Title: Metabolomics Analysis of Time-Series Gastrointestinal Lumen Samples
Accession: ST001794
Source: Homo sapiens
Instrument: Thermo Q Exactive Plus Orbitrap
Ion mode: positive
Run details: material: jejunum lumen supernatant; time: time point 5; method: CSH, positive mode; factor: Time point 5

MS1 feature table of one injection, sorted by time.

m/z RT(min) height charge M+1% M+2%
431.0756 0.42 4.2e5 - - -
188.0325 0.42 3.6e5 - - -
131.1624 0.42 3.2e5 - - -
190.1446 0.42 2.7e5 - - -
146.1546 0.42 1.5e5 - - -
218.1525 0.42 1.5e5 - - -
200.0745 0.44 3.6e5 - - -
152.5899 0.44 3.2e5 - - -
291.0863 0.44 1.4e5 - - -
331.1867 0.44 1.1e5 - - -
284.2077 0.44 9.7e4 - - -
331.1741 0.44 7.2e5 - - -
462.2693 0.44 6.9e5 - - -
393.1899 0.44 6.4e5 - - -
331.0803 0.44 6.1e5 - - -
215.1262 0.44 5.5e5 - - -
329.1584 0.44 5.3e5 - - -
538.2832 0.44 5.0e5 - - -
647.1611 0.44 4.8e5 - - -
394.2452 0.44 4.6e5 - - -
415.1746 0.44 4.4e5 - - -
608.2717 0.44 4.3e5 - - -
385.1967 0.44 4.2e5 - - -
341.1587 0.44 4.2e5 - - -
371.1483 0.44 3.8e5 - - -
411.2005 0.44 3.2e5 - - -
357.1904 0.44 3.1e5 - - -
125.9868 0.44 2.9e5 - - -
392.2296 0.44 2.7e5 - - -
267.1217 0.44 2.6e5 - - -
413.1590 0.44 2.6e5 - - -
124.0399 0.44 2.6e5 - - -
158.0244 0.44 2.0e5 - - -
343.1396 0.44 1.5e5 - - -
637.2284 0.44 1.4e5 - - -
271.1163 0.44 1.3e5 - - -
297.1328 0.44 1.3e5 - - -
155.1545 0.44 1.2e5 - - -
144.1388 0.44 1.1e5 - - -
135.1021 0.45 7.3e5 - - -
453.3454 0.45 6.5e5 - - -
286.2026 0.45 6.3e5 - - -
371.1692 0.45 6.3e5 - - -
172.1340 0.45 6.1e5 - - -
289.1270 0.45 6.1e5 - - -
441.2479 0.45 5.0e5 - - -
447.3486 0.45 4.7e5 1 23 -
608.3065 0.45 4.7e5 - - -
283.1528 0.45 4.4e5 - - -
269.1372 0.45 4.4e5 - - -
299.1480 0.45 4.2e5 - - -
215.1399 0.45 4.2e5 - - -
183.1023 0.45 3.9e5 - - -
308.1871 0.45 3.8e5 - - -
395.2060 0.45 3.7e5 - - -
305.1010 0.45 3.7e5 - - -
475.3273 0.45 3.6e5 - - -
344.2559 0.45 3.5e5 - - -
279.1715 0.45 3.4e5 - - -
455.2268 0.45 3.4e5 - - -
343.1740 0.45 3.4e5 - - -
625.1786 0.45 3.2e5 - - -
170.1180 0.45 3.0e5 - - -
285.1323 0.45 2.7e5 - - -
188.1287 0.45 2.7e5 - - -
283.1165 0.45 2.4e5 - - -
465.1048 0.45 1.7e5 - - -
309.1325 0.45 1.1e5 - - -
133.1018 0.45 1.1e5 - - -
236.0241 0.46 4.2e5 - - -
207.1389 0.46 3.7e5 - - -
238.1424 0.46 3.5e5 - - -
364.1188 0.46 3.4e5 - - -
214.1060 0.46 3.4e5 - - -
348.0554 0.46 3.2e5 - - -
274.1659 0.46 2.6e5 - - -
144.1754 0.46 2.5e5 - - -
198.1497 0.46 1.5e5 - - -
290.1610 0.46 1.3e5 - - -
186.1494 0.46 1.2e5 - - -
439.2319 0.46 6.4e5 - - -
367.2108 0.46 5.2e5 - - -
252.1583 0.46 3.5e5 - - -
341.1952 0.46 3.1e5 - - -
122.0969 0.46 2.5e5 - - -
309.2077 0.46 1.1e5 - - -
336.2394 0.47 6.4e5 - - -
238.1003 0.47 4.4e5 - - -
593.3354 0.47 3.3e5 - - -
308.2081 0.47 2.4e5 - - -
499.3218 0.47 2.3e5 - - -
169.1231 0.47 2.3e5 - - -
123.1173 0.47 2.3e5 - - -
591.3193 0.47 2.3e5 - - -
216.1603 0.47 2.1e5 - - -
274.2025 0.47 1.9e5 - - -
520.3344 0.47 1.9e5 - - -
169.0864 0.47 1.8e5 - - -
304.2132 0.47 1.8e5 - - -
260.1508 0.47 1.8e5 - - -
280.1765 0.47 1.5e5 - - -
212.1656 0.48 7.5e5 - - -
247.1339 0.48 5.5e5 - - -
230.1761 0.48 5.1e5 - - -
544.2701 0.48 5.0e5 - - -
999.6059 0.48 4.7e5 1 58 -
427.2681 0.48 3.5e5 - - -
200.1653 0.48 3.3e5 - - -
318.1924 0.48 3.0e5 - - -
290.1975 0.48 2.3e5 - - -
262.1660 0.48 2.1e5 - - -
246.1710 0.48 1.9e5 - - -
312.2178 0.48 1.9e5 - - -
352.2342 0.48 1.8e5 - - -
288.2181 0.48 1.8e5 - - -
171.1021 0.48 1.6e5 - - -
351.2155 0.48 1.6e5 - - -
302.1974 0.48 1.4e5 - - -
265.1443 0.48 1.4e5 - - -
330.2289 0.48 1.2e5 - - -
151.1124 0.48 1.1e5 - - -
214.9572 0.48 1.1e5 - - -
141.1391 0.48 1.0e5 - - -
186.2224 0.49 7.3e5 - - -
302.2338 0.49 6.7e5 - - -
149.0603 0.49 5.7e5 - - -
320.2080 0.49 5.0e5 - - -
144.9827 0.49 3.9e5 - - -
311.1478 0.49 3.8e5 - - -
759.2894 0.49 2.9e5 - - -
446.2919 0.49 2.8e5 - - -
318.2288 0.49 2.4e5 - - -
382.2450 0.49 2.2e5 - - -
300.1816 0.49 1.8e5 - - -
344.2444 0.49 1.7e5 - - -
390.2866 0.49 1.6e5 - - -
288.1818 0.49 1.5e5 - - -
360.2394 0.49 1.5e5 - - -
178.1234 0.49 1.2e5 - - -
416.2657 0.49 1.2e5 - - -
224.1864 0.50 7.4e5 - - -
472.3055 0.50 6.0e5 - - -
271.1551 0.50 5.4e5 - - -
229.1444 0.50 4.7e5 - - -
214.1452 0.50 4.3e5 - - -
481.3296 0.50 3.6e5 - - -
362.2186 0.50 3.0e5 - - -
123.0809 0.50 2.5e5 - - -
227.1648 0.50 2.3e5 - - -
209.1547 0.50 2.0e5 - - -
509.3602 0.50 1.5e5 - - -
280.2646 0.50 1.5e5 - - -
213.2286 0.50 1.1e5 - - -
167.1549 0.50 1.1e5 - - -
292.1766 0.50 1.0e5 - - -
269.1759 0.50 5.5e5 - - -
356.2443 0.50 5.4e5 - - -
334.1871 0.50 3.5e5 - - -
338.2338 0.50 2.5e5 - - -
402.2868 0.50 2.5e5 - - -
225.1491 0.50 1.9e5 - - -
237.1595 0.51 7.2e5 - - -
120.8364 0.51 6.2e5 - - -
497.3602 0.51 5.3e5 1 15 -
553.4233 0.51 5.1e5 - - -
338.2570 0.51 5.0e5 - - -
976.6835 0.51 4.5e5 - - -
567.4390 0.51 4.5e5 - - -
238.3984 0.51 4.2e5 - - -
975.6646 0.51 3.2e5 - - -
360.1143 0.51 2.3e5 - - -
159.1174 0.51 1.3e5 - - -
221.1543 0.51 1.0e5 - - -
214.1807 0.51 4.5e5 - - -
273.1243 0.51 3.8e5 - - -
718.4487 0.51 3.3e5 - - -
485.2916 0.51 1.8e5 - - -
197.1683 0.51 1.3e5 - - -
348.2757 0.52 4.4e5 - - -
218.1184 0.52 3.8e5 - - -
195.1386 0.52 3.3e5 - - -
465.3342 0.52 3.2e5 - - -
235.1701 0.52 1.1e5 - - -
336.2031 0.53 4.9e5 - - -
510.2820 0.53 4.4e5 - - -
322.1872 0.53 4.0e5 - - -
142.0044 0.53 3.1e5 - - -
212.0751 0.53 1.9e5 - - -
350.2187 0.53 1.8e5 - - -
354.2651 0.54 1.8e5 - - -
321.2077 0.54 1.5e5 - - -
341.1584 0.54 1.5e5 - - -
223.1700 0.54 1.5e5 - - -
225.1969 0.54 1.5e5 - - -
390.2502 0.54 1.1e5 - - -
500.3599 0.54 1.1e5 - - -
384.2759 0.54 4.0e5 - - -
198.1775 0.54 2.3e5 - - -
492.2715 0.54 2.1e5 - - -
193.1595 0.54 1.3e5 - - -
360.2396 0.54 1.2e5 - - -
462.3235 0.54 1.1e5 - - -
534.3478 0.55 6.2e5 1 34 -
238.1446 0.55 4.5e5 1 25 -
316.2496 0.55 3.6e5 - - -
283.2029 0.55 1.9e5 - - -
436.3437 0.55 1.6e5 - - -
501.3379 0.56 7.2e5 1 29 -
273.2548 0.56 6.3e5 1 19 -
494.3495 0.56 4.7e5 - - -
484.3111 0.56 3.7e5 - - -
250.1789 0.56 3.4e5 - - -
214.0747 0.56 3.0e5 - - -
163.0760 0.56 2.2e5 - - -
214.1096 0.56 2.0e5 - - -
178.1233 0.56 2.0e5 - - -
320.2448 0.56 1.9e5 - - -
386.2919 0.56 1.4e5 - - -
187.0582 0.56 1.2e5 - - -
166.0982 0.56 1.1e5 - - -
138.0919 0.56 1.1e5 - - -
338.2188 0.56 9.7e4 - - -
292.1767 0.57 5.4e5 - - -
320.2081 0.57 3.0e5 - - -
261.1109 0.57 2.9e5 - - -
239.1289 0.57 2.6e5 - - -
412.3073 0.57 2.3e5 - - -
284.1868 0.57 2.1e5 - - -
215.1280 0.57 2.1e5 - - -
146.9809 0.57 1.6e5 - - -
123.1173 0.57 1.1e5 - - -
226.9521 0.57 1.0e5 - - -
345.2049 0.57 3.9e5 - - -
258.2439 0.57 3.8e5 - - -
288.9232 0.57 2.4e5 - - -
220.9352 0.57 1.7e5 - - -
380.2658 0.57 1.6e5 - - -
242.1217 0.57 1.5e5 - - -
188.0552 0.57 1.2e5 - - -
465.3343 0.58 4.6e5 1 31 -
330.2652 0.58 1.8e5 - - -
372.2757 0.58 1.3e5 - - -
460.2710 0.58 1.3e5 - - -
244.1918 0.58 1.2e5 - - -
349.1998 0.58 1.0e5 - - -
124.0874 0.58 9.8e4 - - -
340.2497 0.59 6.7e5 - - -
480.3339 0.59 3.3e5 - - -
300.1458 0.59 3.2e5 - - -
536.3365 0.59 2.6e5 - - -
323.2228 0.59 2.6e5 - - -
272.2231 0.59 2.0e5 - - -
493.3647 0.60 6.0e5 - - -
201.1644 0.60 4.9e5 - - -
309.2072 0.60 4.4e5 - - -
915.6350 0.60 3.8e5 - - -
693.9548 0.60 3.1e5 - - -
159.1174 0.60 2.7e5 - - -
1368.4277 0.60 2.6e5 2 167 -
133.1016 0.60 1.1e5 - - -
224.9054 0.60 7.4e5 - - -
537.4280 0.60 7.1e5 - - -
450.5012 0.60 6.6e5 - - -
214.1485 0.60 5.8e5 - - -
224.9125 0.60 5.3e5 - - -
321.2586 0.60 4.8e5 - - -
225.1564 0.60 4.2e5 - - -
635.3742 0.60 3.9e5 - - -
225.1631 0.60 3.0e5 - - -
128.0625 0.60 2.7e5 - - -
145.1017 0.60 1.3e5 - - -
236.1685 0.61 6.5e5 - - -
929.6030 0.61 4.4e5 - - -
198.1903 0.61 2.4e5 - - -
392.2893 0.61 1.7e5 - - -
1387.9007 0.61 1.6e5 - - -
255.1602 0.61 1.4e5 - - -
147.1175 0.61 1.0e5 - - -
506.3490 0.62 4.9e5 - - -
944.6066 0.62 4.3e5 - - -
959.5677 0.62 3.3e5 - - -
135.1020 0.62 5.4e5 - - -
694.4561 0.63 2.6e5 - - -
447.3488 0.63 1.6e5 - - -
197.1683 0.63 1.0e5 - - -
943.6034 0.64 7.1e5 - - -
230.4009 0.64 5.9e5 - - -
510.3208 0.64 5.5e5 - - -
230.4080 0.64 3.8e5 - - -
214.0306 0.64 3.5e5 - - -
230.6520 0.64 3.5e5 - - -
953.5567 0.64 2.5e5 - - -
319.1913 0.64 1.3e5 - - -
340.2496 0.64 6.3e5 - - -
327.0093 0.64 2.9e5 - - -
341.2530 0.64 2.7e5 - - -
329.0061 0.64 1.7e5 - - -
426.3225 0.65 3.9e5 - - -
960.5728 0.65 1.9e5 - - -
525.3917 0.66 5.7e5 - - -
494.2870 0.66 5.3e5 - - -
556.2579 0.66 2.7e5 - - -
323.2228 0.66 2.2e5 - - -
265.1049 0.66 1.7e5 - - -
330.2649 0.66 1.0e5 - - -
410.2914 0.67 3.4e5 1 21 -
311.1864 0.67 2.6e5 - - -
364.2345 0.67 1.7e5 - - -
392.2798 0.67 5.1e5 - - -
358.2966 0.67 2.7e5 - - -
180.1026 0.67 1.3e5 - - -
345.2047 0.67 1.2e5 - - -
240.1969 0.67 1.0e5 - - -
419.2418 0.68 6.0e5 - - -
442.3177 0.68 5.3e5 - - -
472.3440 0.68 3.7e5 - - -
414.2864 0.68 2.6e5 - - -
335.2205 0.68 2.1e5 - - -
490.3548 0.68 2.0e5 - - -
277.2171 0.68 1.8e5 - - -
341.1972 0.68 1.6e5 - - -
313.2384 0.68 1.4e5 - - -
295.2280 0.68 1.0e5 - - -
198.1774 0.69 2.0e5 - - -
460.2713 0.69 2.0e5 1 31 -
214.0712 0.69 1.7e5 - - -
343.1330 0.69 1.3e5 - - -
172.1702 0.70 2.2e5 - - -
167.0134 0.70 1.4e5 - - -
465.3049 0.70 1.3e5 - - -
318.3016 0.70 1.3e5 - - -
249.2067 0.70 1.1e5 - - -
135.1020 0.71 5.2e5 - - -
257.2232 0.71 4.2e5 - - -
167.1549 0.71 1.3e5 - - -
209.1545 0.71 5.9e5 - - -
301.2860 0.71 5.4e5 - - -
344.2805 0.71 5.1e5 1 19 -
583.2570 0.71 3.5e5 1 45 -
363.2632 0.73 7.0e5 - - -
216.1963 0.73 5.7e5 - - -
414.3703 0.73 5.0e5 1 22 -
385.3186 0.73 3.4e5 - - -
244.2072 0.73 2.7e5 - - -
323.2704 0.73 2.6e5 - - -
399.3346 0.73 2.3e5 - - -
242.2851 0.73 2.2e5 - - -
213.1858 0.73 1.6e5 - - -
278.8943 0.73 1.3e5 - - -
269.1660 0.74 7.0e5 - - -
217.1629 0.74 1.5e5 - - -
253.1810 0.74 1.5e5 - - -
360.1819 0.74 6.9e5 - - -
149.0603 0.74 4.8e5 - - -
178.1234 0.74 1.5e5 - - -
298.2388 0.74 1.2e5 - - -
135.1021 0.75 5.3e5 - - -
237.1859 0.75 4.6e5 - - -
357.1485 0.75 3.8e5 - - -
227.2014 0.75 3.6e5 - - -
568.3270 0.75 3.0e5 - - -
352.2860 0.75 2.9e5 - - -
219.1751 0.75 1.9e5 - - -
282.2440 0.75 1.8e5 - - -
326.2703 0.75 1.4e5 - - -
279.2330 0.75 1.3e5 - - -
478.3382 0.75 1.1e5 - - -
214.2531 0.76 7.2e5 - - -
394.2967 0.76 6.9e5 - - -
414.3232 0.76 6.1e5 - - -
316.2858 0.76 5.6e5 - - -
135.1173 0.76 4.2e5 - - -
337.2369 0.76 4.2e5 - - -
353.2702 0.76 4.0e5 - - -
272.2593 0.76 3.7e5 - - -
298.2752 0.76 3.6e5 - - -
288.2908 0.76 3.4e5 - - -
297.2437 0.76 3.4e5 - - -
351.2547 0.76 2.7e5 - - -
343.3333 0.76 2.0e5 - - -
379.2425 0.76 1.9e5 - - -
354.2644 0.76 1.9e5 - - -
302.1415 0.76 1.9e5 - - -
490.2921 0.76 1.8e5 - - -
391.2470 0.76 1.6e5 - - -
476.2794 0.76 1.5e5 - - -
330.2650 0.76 1.5e5 - - -
400.3070 0.76 1.5e5 - - -
307.2279 0.76 1.4e5 - - -
309.2072 0.76 1.3e5 - - -
295.2280 0.76 1.2e5 - - -
380.2807 0.76 1.2e5 - - -
219.1962 0.76 1.2e5 - - -
289.2172 0.76 1.1e5 - - -
280.2646 0.77 2.5e5 1 11 -
296.2597 0.77 1.8e5 - - -
302.3067 0.77 1.0e5 - - -
356.9108 0.78 1.7e5 - - -
324.8945 0.78 1.1e5 - - -
350.8940 0.78 1.0e5 - - -
